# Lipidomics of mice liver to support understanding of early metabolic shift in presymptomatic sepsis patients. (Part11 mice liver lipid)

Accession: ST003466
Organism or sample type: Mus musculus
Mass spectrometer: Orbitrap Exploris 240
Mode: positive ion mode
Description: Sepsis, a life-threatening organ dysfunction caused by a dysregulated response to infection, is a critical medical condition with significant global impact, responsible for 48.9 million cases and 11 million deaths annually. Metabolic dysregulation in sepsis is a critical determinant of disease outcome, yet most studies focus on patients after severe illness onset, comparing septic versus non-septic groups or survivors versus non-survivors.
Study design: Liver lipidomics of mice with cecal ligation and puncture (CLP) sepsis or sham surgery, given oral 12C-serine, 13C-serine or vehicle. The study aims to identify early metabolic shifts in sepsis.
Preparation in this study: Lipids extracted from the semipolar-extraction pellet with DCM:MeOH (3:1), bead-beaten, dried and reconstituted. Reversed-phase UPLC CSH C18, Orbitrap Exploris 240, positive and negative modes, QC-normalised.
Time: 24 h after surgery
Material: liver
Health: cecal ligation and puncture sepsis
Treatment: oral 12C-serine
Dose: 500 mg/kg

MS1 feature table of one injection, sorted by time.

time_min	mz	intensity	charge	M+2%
0.54	291.163	1.2e6	2	-
0.54	276.158	7.4e5	-	-
0.54	241.215	6.9e5	-	-
0.54	521.335	4.0e5	-	-
0.54	306.169	1.6e5	-	-
0.55	221.170	9.7e5	-	-
0.55	365.105	7.3e5	-	-
0.55	362.759	6.5e5	2	-
0.55	441.332	5.6e5	1	-
0.55	469.363	4.1e5	-	-
0.55	235.185	4.0e5	-	-
0.55	265.196	2.4e5	-	-
0.55	470.368	2.3e5	-	-
0.55	315.204	2.2e5	-	-
0.55	406.785	1.9e5	2	-
0.55	371.240	1.8e5	-	-
0.55	529.385	1.8e5	-	-
0.56	302.196	1.1e6	1	-
0.56	346.222	9.5e5	-	-
0.56	768.537	8.3e5	1	-
0.56	307.044	7.2e5	-	-
0.56	246.206	4.9e5	-	-
0.56	322.212	2.0e5	-	-
0.56	652.411	1.5e5	-	-
0.56	564.359	1.4e5	-	-
0.56	376.774	1.2e5	-	-
0.57	585.375	4.1e5	-	-
0.57	265.112	4.0e5	-	-
0.57	388.254	3.5e5	-	-
0.57	629.400	3.3e5	-	-
0.57	432.280	2.8e5	-	-
0.57	239.248	2.7e5	-	-
0.57	476.306	2.5e5	-	-
0.57	327.201	2.1e5	-	-
0.57	520.333	2.0e5	-	-
0.58	244.227	5.7e5	-	-
0.58	239.149	5.7e5	-	-
0.58	283.175	3.6e5	-	-
0.58	292.202	2.7e5	-	-
0.58	372.099	2.5e5	-	-
